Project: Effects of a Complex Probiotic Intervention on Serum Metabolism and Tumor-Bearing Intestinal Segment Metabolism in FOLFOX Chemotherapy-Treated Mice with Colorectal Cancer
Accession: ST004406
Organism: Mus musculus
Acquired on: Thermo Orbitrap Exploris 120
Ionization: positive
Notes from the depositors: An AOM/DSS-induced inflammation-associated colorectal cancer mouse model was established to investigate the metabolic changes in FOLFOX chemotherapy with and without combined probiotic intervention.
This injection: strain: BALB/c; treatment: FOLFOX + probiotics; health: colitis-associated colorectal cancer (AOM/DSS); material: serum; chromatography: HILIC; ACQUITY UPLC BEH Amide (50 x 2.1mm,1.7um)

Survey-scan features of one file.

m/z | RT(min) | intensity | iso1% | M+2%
510.391 | 2.00 | 1.6e7 | 27 | -
478.327 | 2.00 | 5.6e6 | 35 | -
1003.714 | 2.00 | 5.5e6 | 63 | -
577.516 | 2.00 | 4.1e6 | - | -
515.312 | 2.00 | 3.9e6 | 46 | -
482.325 | 2.01 | 8.5e7 | 22 | 4
494.324 | 2.01 | 6.6e7 | 26 | -
508.376 | 2.01 | 2.7e7 | 32 | -
852.559 | 2.01 | 2.3e7 | 51 | -
480.309 | 2.01 | 2.3e7 | 22 | -
575.503 | 2.01 | 1.3e7 | 38 | -
835.533 | 2.01 | 7.8e6 | 54 | -
497.381 | 2.01 | 5.8e6 | - | -
975.637 | 2.01 | 5.8e6 | 58 | -
137.046 | 2.02 | 9.6e6 | 5 | -
973.624 | 2.02 | 7.4e6 | 59 | -
492.309 | 2.02 | 3.4e6 | - | -
482.360 | 2.03 | 1.1e8 | 28 | 4
478.293 | 2.03 | 5.0e7 | 24 | -
468.309 | 2.03 | 3.0e7 | 25 | 4
506.361 | 2.03 | 4.6e6 | 31 | -
949.624 | 2.03 | 4.2e6 | 55 | -
416.337 | 2.03 | 3.8e6 | 22 | -
454.293 | 2.04 | 6.2e7 | 24 | 4
468.344 | 2.04 | 1.0e7 | 26 | 4
307.044 | 2.04 | 5.8e6 | 10 | -
476.275 | 2.04 | 4.5e6 | 24 | -
480.344 | 2.04 | 4.1e6 | 25 | -
174.102 | 2.05 | 3.4e6 | 11 | -
74.096 | 2.07 | 5.6e6 | 5 | -
584.335 | 2.08 | 5.4e6 | 33 | 9
454.329 | 2.09 | 4.1e6 | 24 | -
560.335 | 2.11 | 6.5e6 | 31 | -
540.366 | 2.14 | 8.3e6 | 29 | 5
487.179 | 2.26 | 5.8e6 | 20 | 4
112.051 | 2.26 | 5.0e6 | 4 | -
244.093 | 2.26 | 4.9e6 | 9 | -
108.056 | 2.26 | 3.5e6 | 6 | -
260.186 | 2.28 | 8.6e6 | 14 | 1
280.155 | 2.40 | 3.8e6 | 16 | -
190.098 | 2.43 | 1.6e7 | 10 | 1
246.170 | 2.43 | 1.5e7 | 13 | 1
173.071 | 2.43 | 1.1e7 | 12 | -
111.055 | 2.48 | 8.1e6 | - | -
132.102 | 2.52 | 5.8e6 | 7 | -
603.294 | 2.54 | 2.1e7 | 33 | 8
621.304 | 2.54 | 1.3e7 | 32 | 13
638.331 | 2.54 | 4.6e6 | 33 | -
166.086 | 2.58 | 4.5e7 | 10 | -
232.154 | 2.58 | 3.9e7 | 12 | -
120.081 | 2.58 | 1.0e7 | 9 | -
158.118 | 2.58 | 4.0e6 | 9 | -
104.107 | 2.61 | 3.1e8 | 0 | -
105.110 | 2.62 | 1.7e7 | 2 | -
188.070 | 2.62 | 1.4e7 | 11 | -
205.097 | 2.62 | 7.1e6 | 12 | -
135.121 | 2.63 | 1.1e7 | 7 | -
89.115 | 2.63 | 3.5e6 | 6 | -
118.086 | 2.64 | 1.5e8 | 0 | 1
221.186 | 2.65 | 8.4e7 | 11 | 1
235.165 | 2.65 | 3.3e7 | 11 | 1
119.089 | 2.65 | 1.1e7 | 7 | -
140.068 | 2.66 | 5.9e6 | 6 | -
156.042 | 2.66 | 4.0e6 | 5 | 8
144.102 | 2.66 | 3.6e6 | 7 | -
273.121 | 2.66 | 3.4e6 | 11 | 7
257.147 | 2.68 | 2.0e7 | 11 | 1
132.102 | 2.72 | 3.9e7 | 7 | -
179.005 | 2.76 | 1.8e7 | 5 | -
282.119 | 2.77 | 7.6e6 | 12 | -
111.055 | 2.77 | 3.4e6 | 5 | -
205.068 | 2.78 | 1.3e7 | 7 | 1
230.138 | 2.78 | 5.1e6 | 12 | -
218.139 | 2.79 | 4.6e7 | 11 | 1
138.055 | 2.80 | 8.3e7 | 7 | -
203.053 | 2.80 | 2.6e7 | 7 | 1
160.037 | 2.80 | 1.4e7 | 8 | -
176.011 | 2.80 | 5.2e6 | 8 | 7
150.058 | 2.84 | 1.9e7 | 6 | 5
391.102 | 2.84 | 4.6e6 | 13 | 3
277.089 | 2.84 | 4.3e6 | - | -
407.075 | 2.84 | 4.3e6 | 15 | -
133.032 | 2.84 | 3.4e6 | 5 | 5
175.119 | 2.85 | 5.3e6 | 7 | -
139.050 | 2.86 | 2.7e7 | 7 | -
126.022 | 2.87 | 1.7e8 | 0 | 5
251.036 | 2.87 | 1.8e7 | 4 | 9
376.051 | 2.87 | 3.7e6 | - | -
127.025 | 2.87 | 3.7e6 | - | -
501.066 | 2.88 | 1.2e7 | 12 | 18
626.080 | 2.88 | 1.0e7 | 18 | 23
751.095 | 2.88 | 4.2e6 | 25 | 29
203.053 | 2.92 | 2.8e7 | 7 | 1
395.025 | 2.92 | 5.7e6 | - | -
219.027 | 2.92 | 3.9e6 | 7 | 7
387.036 | 2.92 | 3.6e6 | 32 | -
407.076 | 2.93 | 5.0e6 | 15 | 7
391.102 | 2.93 | 5.0e6 | 12 | 3
104.071 | 2.94 | 4.2e7 | 4 | -
118.086 | 2.96 | 4.5e7 | 6 | -
229.155 | 2.99 | 2.8e7 | 13 | -
204.123 | 3.01 | 5.8e7 | 10 | 1
136.940 | 3.02 | 5.2e7 | 3 | 19
445.194 | 3.02 | 1.3e7 | 18 | -
183.005 | 3.02 | 1.1e7 | 6 | 8
543.171 | 3.02 | 5.5e6 | 21 | -
242.079 | 3.03 | 6.7e7 | 10 | 7
234.917 | 3.03 | 3.7e7 | 4 | 22
332.894 | 3.03 | 3.6e7 | 7 | 29
340.056 | 3.03 | 2.0e7 | 11 | 14
528.848 | 3.03 | 1.1e7 | 12 | 41
438.033 | 3.03 | 9.5e6 | 15 | 21
536.010 | 3.03 | 7.6e6 | 18 | 31
430.871 | 3.03 | 7.5e6 | 9 | 35
626.825 | 3.03 | 6.6e6 | 13 | -
470.806 | 3.03 | 5.8e6 | 7 | 41
290.883 | 3.03 | 5.1e6 | 5 | 31
372.829 | 3.03 | 4.9e6 | 6 | 40
666.760 | 3.03 | 3.8e6 | - | -
633.987 | 3.03 | 3.7e6 | - | -
176.875 | 3.04 | 5.0e7 | 1 | 23
191.982 | 3.04 | 7.8e6 | 5 | 15
387.936 | 3.04 | 3.5e6 | - | -
94.930 | 3.06 | 1.4e7 | - | -
116.071 | 3.06 | 8.5e6 | 6 | -
120.102 | 3.12 | 6.2e6 | 5 | -
198.087 | 3.14 | 4.6e6 | - | -
248.149 | 3.17 | 1.7e7 | 12 | 1
133.061 | 3.17 | 7.0e6 | - | -
115.050 | 3.17 | 6.9e6 | - | -
218.139 | 3.20 | 6.7e6 | 10 | -
151.144 | 3.22 | 6.7e6 | 7 | -
169.257 | 3.24 | 2.3e7 | 6 | -
76.076 | 3.24 | 2.2e7 | 3 | -
160.200 | 3.24 | 1.8e7 | 6 | -
168.251 | 3.24 | 5.8e6 | - | -
85.132 | 3.25 | 4.6e7 | 4 | -
104.992 | 3.29 | 1.7e8 | - | -
398.923 | 3.29 | 1.3e7 | - | -
250.949 | 3.29 | 1.1e7 | - | -
316.920 | 3.29 | 9.5e6 | - | -
668.894 | 3.29 | 5.6e6 | - | -
750.896 | 3.29 | 5.1e6 | - | -
521.927 | 3.29 | 4.7e6 | - | -
520.919 | 3.29 | 3.8e6 | - | -
84.557 | 3.30 | 3.5e6 | - | -
743.976 | 3.31 | 1.8e7 | 18 | -
187.998 | 3.31 | 1.1e7 | - | -
539.972 | 3.31 | 1.0e7 | 23 | -
457.969 | 3.31 | 6.5e6 | 27 | -
826.480 | 3.31 | 6.4e6 | - | -
703.476 | 3.31 | 6.1e6 | - | -
662.475 | 3.31 | 5.4e6 | - | -
949.485 | 3.31 | 5.4e6 | 158 | -
268.998 | 3.32 | 6.4e8 | 7 | 1
433.004 | 3.32 | 3.6e8 | 12 | 3
515.007 | 3.32 | 3.2e8 | 14 | 3
597.010 | 3.32 | 2.5e8 | 16 | 4
679.013 | 3.32 | 2.0e8 | 17 | 5
351.001 | 3.32 | 1.8e8 | 9 | 2
761.016 | 3.32 | 1.6e8 | 19 | 5
843.019 | 3.32 | 1.2e8 | 22 | 6
925.022 | 3.32 | 7.6e7 | 24 | 6
567.989 | 3.32 | 5.4e7 | 8 | -
1007.025 | 3.32 | 5.1e7 | 27 | 7
526.988 | 3.32 | 4.6e7 | 10 | -
608.991 | 3.32 | 4.0e7 | 10 | -
649.992 | 3.32 | 3.6e7 | 10 | -
690.993 | 3.32 | 3.3e7 | 43 | -
731.995 | 3.32 | 2.9e7 | 15 | -
772.996 | 3.32 | 2.6e7 | 18 | -
1089.029 | 3.32 | 2.5e7 | 31 | 11
813.998 | 3.32 | 2.2e7 | 16 | -
720.014 | 3.32 | 2.2e7 | 13 | -
802.017 | 3.32 | 2.1e7 | 17 | -
854.999 | 3.32 | 1.9e7 | 52 | -
896.001 | 3.32 | 1.7e7 | 21 | -
884.020 | 3.32 | 1.6e7 | 17 | -
937.002 | 3.32 | 1.5e7 | 21 | -
568.491 | 3.32 | 1.4e7 | 9 | -
527.489 | 3.32 | 1.3e7 | 34 | -
966.024 | 3.32 | 1.2e7 | 59 | -
773.498 | 3.32 | 1.1e7 | 10 | -
75.446 | 3.32 | 1.0e7 | - | -
907.981 | 3.32 | 1.0e7 | 55 | -
1171.032 | 3.32 | 9.9e6 | 34 | 8
1019.007 | 3.32 | 9.9e6 | 24 | -
814.500 | 3.32 | 9.8e6 | 10 | -
843.520 | 3.32 | 8.8e6 | - | -
638.012 | 3.32 | 8.8e6 | 50 | -
84.558 | 3.32 | 8.1e6 | - | -
884.522 | 3.32 | 8.0e6 | - | -
761.517 | 3.32 | 7.9e6 | - | -
937.504 | 3.32 | 7.8e6 | 16 | -
896.503 | 3.32 | 7.6e6 | 18 | -
1048.028 | 3.32 | 7.4e6 | 31 | -
720.516 | 3.32 | 7.3e6 | - | -
925.524 | 3.32 | 7.0e6 | - | -
1112.990 | 3.32 | 6.7e6 | 29 | -
978.506 | 3.32 | 6.3e6 | - | -
679.515 | 3.32 | 6.2e6 | - | -
93.669 | 3.32 | 5.8e6 | - | -
1019.508 | 3.32 | 5.5e6 | - | -
105.995 | 3.32 | 5.5e6 | - | -
1142.012 | 3.32 | 4.8e6 | 25 | -
485.986 | 3.32 | 4.1e6 | - | -
1007.529 | 3.32 | 4.1e6 | - | -
1072.490 | 3.32 | 3.6e6 | 25 | -
1089.532 | 3.32 | 3.5e6 | - | -
1153.992 | 3.32 | 3.5e6 | 32 | -
620.971 | 3.33 | 7.9e7 | 14 | 3
702.974 | 3.33 | 7.7e7 | 16 | 3
784.977 | 3.33 | 6.5e7 | 18 | 3
866.980 | 3.33 | 5.0e7 | 21 | 5
948.984 | 3.33 | 3.2e7 | 26 | -
825.979 | 3.33 | 1.5e7 | 20 | -
1030.987 | 3.33 | 1.4e7 | 26 | -
609.492 | 3.33 | 1.3e7 | 8 | -
650.494 | 3.33 | 1.2e7 | 10 | -
978.004 | 3.33 | 1.2e7 | 23 | -
732.497 | 3.33 | 1.1e7 | 12 | -
802.519 | 3.33 | 9.9e6 | 6 | -
989.985 | 3.33 | 8.8e6 | 22 | -
1060.008 | 3.33 | 7.8e6 | 69 | -
744.478 | 3.33 | 7.2e6 | 45 | -
785.479 | 3.33 | 6.3e6 | - | -
1101.011 | 3.33 | 6.3e6 | 36 | -
1071.988 | 3.33 | 5.7e6 | 26 | -
990.486 | 3.33 | 5.3e6 | - | -
1031.488 | 3.33 | 4.1e6 | 87 | -
1130.032 | 3.33 | 4.1e6 | 47 | -
78.109 | 3.33 | 3.8e6 | - | -
1048.530 | 3.33 | 3.7e6 | - | -
1101.513 | 3.33 | 3.6e6 | - | -
186.995 | 3.34 | 2.4e8 | - | -
867.482 | 3.34 | 6.0e6 | 13 | -
1083.969 | 3.34 | 3.6e6 | - | -
1194.994 | 3.34 | 3.5e6 | - | -
538.968 | 3.35 | 8.7e7 | - | -
456.965 | 3.35 | 6.1e7 | - | -
374.962 | 3.35 | 5.0e7 | 8 | 3
579.969 | 3.35 | 2.0e7 | - | -
661.973 | 3.35 | 1.6e7 | - | -
714.955 | 3.35 | 1.2e7 | 10 | -
755.956 | 3.35 | 1.1e7 | 12 | -
837.959 | 3.35 | 9.4e6 | - | -
878.960 | 3.35 | 8.5e6 | - | -
972.945 | 3.35 | 7.9e6 | 25 | -
919.962 | 3.35 | 6.7e6 | 20 | -
960.964 | 3.35 | 6.4e6 | 20 | -
472.996 | 3.35 | 6.4e6 | 11 | -
539.470 | 3.35 | 6.0e6 | - | -
580.471 | 3.35 | 5.4e6 | - | -
1001.965 | 3.35 | 5.3e6 | - | -
1054.948 | 3.35 | 5.2e6 | - | -
621.473 | 3.35 | 5.0e6 | - | -
931.943 | 3.35 | 4.4e6 | - | -
1042.966 | 3.35 | 4.3e6 | - | -
390.994 | 3.35 | 4.2e6 | - | -
838.460 | 3.35 | 4.1e6 | - | -
756.458 | 3.35 | 4.0e6 | - | -
1013.946 | 3.35 | 3.8e6 | - | -
1136.951 | 3.35 | 3.7e6 | - | -
797.460 | 3.35 | 3.7e6 | - | -
498.468 | 3.35 | 3.6e6 | 31 | -
950.962 | 3.35 | 3.4e6 | 29 | -
879.462 | 3.35 | 3.4e6 | - | -
292.959 | 3.36 | 6.8e7 | 6 | -
226.988 | 3.36 | 3.7e7 | 5 | -
644.933 | 3.36 | 2.3e7 | 11 | -
726.935 | 3.36 | 2.2e7 | 16 | -
808.938 | 3.36 | 2.1e7 | 16 | -
497.967 | 3.36 | 1.4e7 | 8 | -
496.958 | 3.36 | 1.4e7 | - | -
890.941 | 3.36 | 1.3e7 | 19 | -
509.947 | 3.36 | 1.2e7 | - | -
796.958 | 3.36 | 1.1e7 | 15 | -
550.949 | 3.36 | 1.1e7 | 7 | -
673.953 | 3.36 | 1.1e7 | 14 | -
632.952 | 3.36 | 1.0e7 | 12 | -
591.950 | 3.36 | 1.0e7 | 7 | -
578.961 | 3.36 | 9.1e6 | - | -
685.934 | 3.36 | 8.0e6 | 13 | -
767.937 | 3.36 | 7.6e6 | 16 | -
603.930 | 3.36 | 7.3e6 | - | -
849.940 | 3.36 | 6.1e6 | - | -
820.919 | 3.36 | 5.0e6 | - | -
660.964 | 3.36 | 4.8e6 | - | -
715.457 | 3.36 | 4.5e6 | - | -
861.921 | 3.36 | 4.5e6 | - | -
779.918 | 3.36 | 4.4e6 | - | -
902.922 | 3.36 | 4.1e6 | - | -
674.455 | 3.36 | 3.8e6 | - | -
943.923 | 3.36 | 3.8e6 | - | -
704.950 | 3.36 | 3.5e6 | 25 | -
468.946 | 3.36 | 3.5e6 | - | -
562.929 | 3.38 | 1.9e7 | 11 | -
480.926 | 3.38 | 1.7e7 | 8 | -
414.955 | 3.38 | 1.0e7 | 9 | -
832.900 | 3.38 | 6.4e6 | 20 | -
750.897 | 3.38 | 5.7e6 | 12 | -
668.894 | 3.38 | 5.7e6 | 10 | -
521.928 | 3.38 | 5.5e6 | 9 | -
697.915 | 3.38 | 5.0e6 | - | -
738.916 | 3.38 | 4.7e6 | - | -
656.913 | 3.38 | 4.7e6 | - | -
615.912 | 3.38 | 4.1e6 | - | -
622.950 | 3.38 | 4.0e6 | - | -
914.903 | 3.38 | 3.9e6 | - | -
533.909 | 3.38 | 3.8e6 | - | -
128.953 | 3.39 | 6.3e7 | 1 | 1
398.924 | 3.39 | 1.4e7 | 7 | -
332.952 | 3.39 | 1.2e7 | 6 | -
250.949 | 3.39 | 1.2e7 | 3 | -
298.025 | 3.39 | 8.1e6 | - | -
134.019 | 3.39 | 8.1e6 | - | -
586.891 | 3.39 | 4.5e6 | - | -
520.919 | 3.39 | 4.3e6 | - | -
602.922 | 3.39 | 3.8e6 | - | -
316.920 | 3.40 | 1.2e7 | - | -
340.046 | 3.40 | 6.1e6 | - | -
258.043 | 3.40 | 5.5e6 | - | -
438.916 | 3.40 | 4.5e6 | 17 | -
504.888 | 3.40 | 4.0e6 | - | -
154.059 | 3.41 | 4.0e7 | 4 | -
176.041 | 3.41 | 3.1e7 | 4 | -
136.048 | 3.41 | 1.7e7 | - | -
132.077 | 3.42 | 1.0e8 | 4 | -
356.913 | 3.42 | 4.6e6 | 5 | -
422.885 | 3.42 | 4.4e6 | - | -
234.918 | 3.43 | 9.6e6 | 2 | 1
168.946 | 3.43 | 4.8e6 | - | -
446.846 | 3.43 | 3.4e6 | - | -
274.910 | 3.44 | 1.1e7 | 3 | 2
340.882 | 3.44 | 6.8e6 | 4 | 2
184.094 | 3.44 | 6.8e6 | 8 | -
380.874 | 3.44 | 3.7e6 | 4 | -
162.112 | 3.45 | 2.3e8 | 8 | 1
146.092 | 3.51 | 9.4e6 | 5 | 1
144.102 | 3.51 | 7.1e6 | 7 | -
116.082 | 3.51 | 3.5e6 | 4 | -
129.066 | 3.54 | 3.5e6 | 5 | -
148.043 | 3.60 | 2.2e7 | 5 | 4
229.155 | 3.60 | 1.5e7 | 12 | -
241.095 | 3.60 | 9.5e6 | 8 | -
217.129 | 3.60 | 4.3e6 | 9 | -
263.077 | 3.60 | 3.8e6 | 7 | -
110.108 | 3.63 | 1.2e7 | 5 | -
267.134 | 3.67 | 1.0e7 | 14 | -
318.191 | 3.67 | 6.0e6 | 16 | 2
146.118 | 3.68 | 2.3e7 | 7 | -
175.119 | 3.69 | 4.6e6 | 7 | -
176.128 | 3.69 | 4.6e6 | 9 | -
147.076 | 3.71 | 4.1e7 | 5 | 1
130.050 | 3.71 | 1.7e7 | 6 | 1
169.058 | 3.71 | 4.9e6 | 6 | -
304.175 | 3.73 | 2.1e7 | 15 | -
448.143 | 3.73 | 4.1e6 | 17 | -
280.092 | 3.74 | 1.4e8 | 9 | 1
160.133 | 3.74 | 1.2e8 | 8 | -
296.066 | 3.74 | 2.6e7 | 9 | 7
221.018 | 3.74 | 3.8e6 | 8 | -
258.110 | 3.75 | 1.0e9 | 9 | 1
537.195 | 3.75 | 2.6e8 | 18 | 4
794.297 | 3.75 | 5.4e7 | 28 | 7
515.213 | 3.75 | 3.3e7 | 18 | 4
553.168 | 3.75 | 1.9e7 | 15 | 9
104.107 | 3.75 | 1.4e7 | 6 | -
362.083 | 3.75 | 1.2e7 | 12 | 2
762.271 | 3.75 | 6.9e6 | 27 | -
537.696 | 3.75 | 5.6e6 | - | -
184.073 | 3.75 | 5.0e6 | - | -
262.103 | 3.75 | 3.7e6 | 28 | -
284.106 | 3.75 | 3.6e6 | - | -
226.084 | 3.76 | 6.1e7 | 8 | 1
505.168 | 3.76 | 1.6e7 | 17 | 4
523.179 | 3.76 | 1.3e7 | 18 | -
248.066 | 3.78 | 1.7e7 | 8 | -
264.040 | 3.78 | 5.2e6 | 8 | 7
302.160 | 3.80 | 3.5e6 | 15 | -
170.092 | 3.81 | 6.0e6 | - | -
248.113 | 3.81 | 3.8e6 | - | -
290.160 | 3.85 | 2.1e7 | 14 | -
176.103 | 3.85 | 7.2e6 | 7 | 1
198.085 | 3.86 | 4.6e6 | 6 | -
148.060 | 3.88 | 6.4e6 | 5 | 1
262.128 | 3.88 | 5.0e6 | - | -
175.119 | 3.88 | 5.0e6 | 6 | -
175.071 | 3.88 | 3.8e6 | 7 | -
154.074 | 3.88 | 3.6e6 | - | -
276.144 | 3.89 | 6.9e6 | 13 | -
242.079 | 3.94 | 5.8e7 | 8 | 1
264.061 | 3.94 | 5.6e6 | - | -
306.155 | 3.97 | 4.9e6 | 14 | -
241.130 | 4.00 | 7.5e6 | 10 | 1
261.145 | 4.01 | 6.3e6 | 12 | -
229.118 | 4.08 | 6.7e6 | 11 | -
276.119 | 4.16 | 1.9e7 | 11 | 2
147.076 | 4.16 | 1.7e7 | 5 | 1
130.050 | 4.16 | 7.5e6 | 6 | 1
258.110 | 4.16 | 4.8e6 | 8 | -
820.869 | 4.56 | 3.5e6 | 82 | -
203.150 | 4.74 | 8.9e6 | 9 | -
170.093 | 4.77 | 4.7e6 | - | -
156.077 | 4.78 | 3.3e7 | 7 | -
133.097 | 4.80 | 5.0e6 | 6 | -
116.071 | 4.80 | 3.5e6 | 5 | -
175.119 | 4.95 | 7.3e7 | 7 | -
189.160 | 4.95 | 1.1e7 | 10 | -
147.113 | 4.96 | 7.5e6 | 7 | -
246.181 | 4.98 | 5.7e6 | 11 | 1
